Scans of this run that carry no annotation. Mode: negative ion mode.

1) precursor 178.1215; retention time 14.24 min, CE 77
157.7006[6]
136.0991[30]
135.0964[100]
105.5632[6]
67.4725[6]
58.8862[6]

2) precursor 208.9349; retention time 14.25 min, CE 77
194.7652[95]
73.5437[100]
61.6640[100]

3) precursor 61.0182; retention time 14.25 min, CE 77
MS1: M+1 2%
61.0182[100]
60.9934[1]

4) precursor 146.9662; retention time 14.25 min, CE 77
137.7337[3]
92.7400[2]
77.6421[2]
66.9337[3]
61.9885[100]
58.0519[2]
52.8892[2]

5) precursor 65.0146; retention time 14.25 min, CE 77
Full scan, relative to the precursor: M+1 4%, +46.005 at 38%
65.0147[100]

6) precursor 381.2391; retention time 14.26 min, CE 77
266.8906[5]
264.9218[5]
179.1246[35]
162.0976[7]
136.0996[100]

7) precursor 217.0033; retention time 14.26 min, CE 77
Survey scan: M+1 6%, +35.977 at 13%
217.0035[7]
174.9924[30]
82.0182[5]
59.0140[100]

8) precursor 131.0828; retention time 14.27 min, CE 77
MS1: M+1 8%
131.0829[100]
87.0456[52]

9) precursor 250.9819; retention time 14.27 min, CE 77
192.2319[77]
171.6857[81]
143.0211[83]
126.4198[100]
125.4209[89]
104.6113[79]
98.1766[83]
76.0875[84]
63.6753[84]
62.6927[82]

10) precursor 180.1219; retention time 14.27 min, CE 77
137.0969[64]
136.0998[100]
129.6098[31]
127.8438[24]
90.1847[27]
75.8077[28]
52.7352[22]
52.2311[27]

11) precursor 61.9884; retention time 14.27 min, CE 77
61.9885[100]
45.9936[7]

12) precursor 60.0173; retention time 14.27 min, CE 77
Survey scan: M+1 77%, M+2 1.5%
60.0173[100]

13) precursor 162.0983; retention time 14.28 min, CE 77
119.0737[22]
54.0611[17]
46.0133[16]
42.0179[100]

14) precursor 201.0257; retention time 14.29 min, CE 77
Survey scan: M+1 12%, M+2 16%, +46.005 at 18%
108.1482[6]
65.5450[6]
59.0140[100]
53.1758[6]

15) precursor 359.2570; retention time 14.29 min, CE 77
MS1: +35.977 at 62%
179.1274[48]
162.0676[40]
136.0999[100]
126.6915[43]
104.7407[44]

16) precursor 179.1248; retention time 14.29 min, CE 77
179.1250[8]
162.0985[3]
136.0997[100]
42.0180[5]

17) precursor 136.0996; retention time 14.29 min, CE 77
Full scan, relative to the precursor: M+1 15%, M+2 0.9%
136.0997[100]
108.9763[3]
94.2283[3]
80.4296[3]
68.6334[2]
66.5629[2]
43.2696[3]

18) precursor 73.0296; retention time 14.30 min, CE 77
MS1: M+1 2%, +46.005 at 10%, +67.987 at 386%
73.0297[100]
40.0108[5]

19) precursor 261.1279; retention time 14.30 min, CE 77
226.9433[5]
196.8838[5]
179.1246[35]
162.0988[9]
136.0997[100]
51.9366[6]

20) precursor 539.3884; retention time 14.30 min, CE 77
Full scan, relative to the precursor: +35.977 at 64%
234.5584[19]
179.1244[100]
136.1000[60]
91.5204[16]
77.4633[18]
72.3329[17]

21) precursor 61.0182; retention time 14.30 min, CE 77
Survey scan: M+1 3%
61.0182[100]
60.9935[1]

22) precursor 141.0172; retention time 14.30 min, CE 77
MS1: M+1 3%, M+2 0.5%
59.0140[100]

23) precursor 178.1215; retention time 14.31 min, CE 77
178.1226[5]
136.0994[24]
135.0963[100]
42.9669[4]
42.0180[10]

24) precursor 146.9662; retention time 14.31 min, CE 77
63.0492[3]
62.1698[3]
61.9885[100]
59.5288[3]
45.9935[4]

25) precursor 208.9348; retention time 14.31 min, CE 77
185.4310[100]
125.4603[91]
95.0537[90]
63.7821[98]
51.8183[95]

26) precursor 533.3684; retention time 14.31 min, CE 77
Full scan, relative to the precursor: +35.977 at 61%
179.1261[100]
136.0997[58]
101.6039[39]
96.1715[33]
92.2615[39]
71.3609[36]

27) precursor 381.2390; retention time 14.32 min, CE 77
179.1250[56]
159.8380[5]
136.0997[100]
113.9116[7]
61.0884[7]

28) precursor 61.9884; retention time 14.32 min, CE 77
61.9885[100]
45.9936[7]

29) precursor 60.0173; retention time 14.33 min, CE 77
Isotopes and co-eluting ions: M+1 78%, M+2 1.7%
60.0173[100]

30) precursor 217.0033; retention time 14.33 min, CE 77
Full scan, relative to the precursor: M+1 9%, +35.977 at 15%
174.9923[33]
119.2691[6]
110.5317[6]
72.9998[6]
71.2069[6]
59.0139[100]
57.7673[7]
49.4669[6]

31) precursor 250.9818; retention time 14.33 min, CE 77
245.4610[97]
218.4313[100]
203.7191[87]
198.5791[83]
108.7379[96]
103.9732[78]

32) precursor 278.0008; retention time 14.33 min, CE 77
262.0477[100]
246.4851[92]
220.2277[100]
109.5827[95]
80.2243[92]
79.8580[90]
78.8685[84]

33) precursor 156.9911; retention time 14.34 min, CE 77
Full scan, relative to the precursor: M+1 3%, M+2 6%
59.0139[100]

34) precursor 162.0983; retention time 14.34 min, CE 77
105.8148[21]
68.8514[26]
53.4828[20]
49.2241[23]
44.0952[22]
43.5771[20]
42.0180[100]
40.6490[20]

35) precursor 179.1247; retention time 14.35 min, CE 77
179.1250[7]
162.0982[3]
136.0996[100]
42.0179[5]

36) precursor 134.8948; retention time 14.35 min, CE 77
134.8949[100]
99.9263[15]
50.0135[5]
41.0243[6]

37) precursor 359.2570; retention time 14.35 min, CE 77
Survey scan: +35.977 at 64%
199.1839[92]
189.7855[71]
179.1249[100]
136.0997[82]
120.0614[68]
106.0568[67]
80.9406[78]
55.8931[74]

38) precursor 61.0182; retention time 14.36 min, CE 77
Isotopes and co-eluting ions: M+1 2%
61.0182[100]

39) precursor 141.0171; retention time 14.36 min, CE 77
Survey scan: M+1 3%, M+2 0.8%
59.0140[100]

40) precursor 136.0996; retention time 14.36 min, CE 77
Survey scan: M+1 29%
136.0997[100]
91.0506[5]
63.4224[4]
45.3680[4]
40.3609[4]

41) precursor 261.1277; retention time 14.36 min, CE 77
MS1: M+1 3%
179.1252[34]
136.0996[100]
111.1217[6]
96.6706[5]
86.2624[6]

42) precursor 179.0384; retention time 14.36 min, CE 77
162.0983[3]
136.0997[100]
42.0180[7]

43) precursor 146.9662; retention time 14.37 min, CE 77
73.1492[2]
61.9885[100]
45.9936[3]

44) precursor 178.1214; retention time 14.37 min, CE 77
136.0997[38]
135.0963[100]
130.8738[9]
54.9402[10]
46.9054[8]

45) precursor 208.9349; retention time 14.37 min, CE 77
145.4094[89]
83.4553[84]
57.6253[87]
55.2817[98]
54.7914[92]
50.6878[100]

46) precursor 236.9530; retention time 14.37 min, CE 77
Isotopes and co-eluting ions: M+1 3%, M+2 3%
179.1254[11]
136.0997[52]
124.1050[9]
116.9288[100]
99.9261[26]
90.9647[9]

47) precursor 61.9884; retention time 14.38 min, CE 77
61.9885[100]
45.9935[8]

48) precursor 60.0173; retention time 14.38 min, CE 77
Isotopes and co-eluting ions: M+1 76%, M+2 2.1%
60.0173[100]
59.0140[1]

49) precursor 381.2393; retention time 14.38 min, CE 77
286.6528[12]
179.1256[43]
136.0997[100]
105.9559[9]
74.8266[9]

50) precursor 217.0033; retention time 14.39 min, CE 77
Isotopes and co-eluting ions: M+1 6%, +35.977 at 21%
217.0042[14]
200.8026[5]
174.9932[32]
59.0139[100]

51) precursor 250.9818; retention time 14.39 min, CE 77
88.9819[100]
55.6243[82]

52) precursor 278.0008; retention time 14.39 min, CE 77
257.8623[86]
250.7907[94]
214.4958[100]

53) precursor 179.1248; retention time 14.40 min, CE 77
179.1249[8]
162.0982[3]
136.0997[100]
42.0180[5]

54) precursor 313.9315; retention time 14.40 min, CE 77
237.5705[19]
152.1874[17]
81.2210[18]
61.9885[100]

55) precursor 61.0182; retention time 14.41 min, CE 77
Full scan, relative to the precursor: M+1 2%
61.0182[100]
60.9934[1]

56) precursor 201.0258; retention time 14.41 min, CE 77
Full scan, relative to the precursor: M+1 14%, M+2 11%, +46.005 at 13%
201.0284[7]
80.6719[6]
59.8742[6]
59.0140[100]
46.6427[5]

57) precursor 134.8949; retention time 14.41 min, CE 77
134.8950[100]
99.9264[11]
64.0714[4]
51.0666[3]

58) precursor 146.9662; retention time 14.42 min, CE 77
61.9885[100]
45.9936[4]

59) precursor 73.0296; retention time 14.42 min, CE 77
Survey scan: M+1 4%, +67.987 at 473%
73.0297[100]
43.4303[5]

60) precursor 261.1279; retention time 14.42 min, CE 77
258.6056[8]
256.6210[7]
196.9269[8]
179.1248[44]
136.0995[100]
110.2321[7]
80.7804[8]
50.1928[7]

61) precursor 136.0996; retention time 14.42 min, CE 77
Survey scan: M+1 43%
136.0997[100]
109.9082[9]
50.8975[8]

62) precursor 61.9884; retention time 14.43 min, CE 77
61.9885[100]
45.9936[7]

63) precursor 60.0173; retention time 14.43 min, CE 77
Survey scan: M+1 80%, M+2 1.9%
60.0173[100]

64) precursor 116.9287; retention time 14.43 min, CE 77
116.9288[100]
99.9260[32]
94.0527[3]
73.0297[15]

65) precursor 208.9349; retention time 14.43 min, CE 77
198.6662[88]
158.0638[100]
117.9792[99]
61.2291[95]
53.0224[90]

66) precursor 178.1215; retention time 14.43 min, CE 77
143.3471[17]
136.0998[24]
135.0964[100]
126.9097[17]
95.5062[17]
76.6404[17]
73.4343[17]
45.3972[18]
41.5554[18]

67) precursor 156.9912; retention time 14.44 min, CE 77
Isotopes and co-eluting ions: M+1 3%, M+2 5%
83.8649[8]
59.0140[100]

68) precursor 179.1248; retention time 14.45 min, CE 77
179.1249[8]
162.0980[3]
136.0997[100]
42.0180[4]

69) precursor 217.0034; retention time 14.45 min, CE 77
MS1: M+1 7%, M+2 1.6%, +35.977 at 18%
217.0047[10]
193.4063[5]
174.9935[25]
59.0140[100]

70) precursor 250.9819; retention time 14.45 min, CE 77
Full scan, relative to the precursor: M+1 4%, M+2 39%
94.7334[96]
86.9313[100]
80.4512[99]
68.6336[96]
62.6919[92]

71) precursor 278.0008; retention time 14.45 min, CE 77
270.6782[100]
192.7357[94]
67.2422[91]
64.7178[83]
56.4373[76]

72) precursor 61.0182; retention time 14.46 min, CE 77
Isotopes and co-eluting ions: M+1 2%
61.0182[100]
60.9930[1]

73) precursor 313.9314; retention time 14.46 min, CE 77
268.8542[13]
178.1955[16]
152.8179[15]
80.0229[15]
72.8995[17]
61.9885[100]

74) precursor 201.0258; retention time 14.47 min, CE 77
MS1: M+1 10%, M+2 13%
194.9084[5]
106.1240[6]
100.2881[6]
59.0140[100]

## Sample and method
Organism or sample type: Escherichia coli
Mass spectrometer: Thermo Orbitrap Exploris 240
Sample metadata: material: bacterial cell pellet; time: 4 h; strain: clinical isolate; dose: 4x MIC
Title: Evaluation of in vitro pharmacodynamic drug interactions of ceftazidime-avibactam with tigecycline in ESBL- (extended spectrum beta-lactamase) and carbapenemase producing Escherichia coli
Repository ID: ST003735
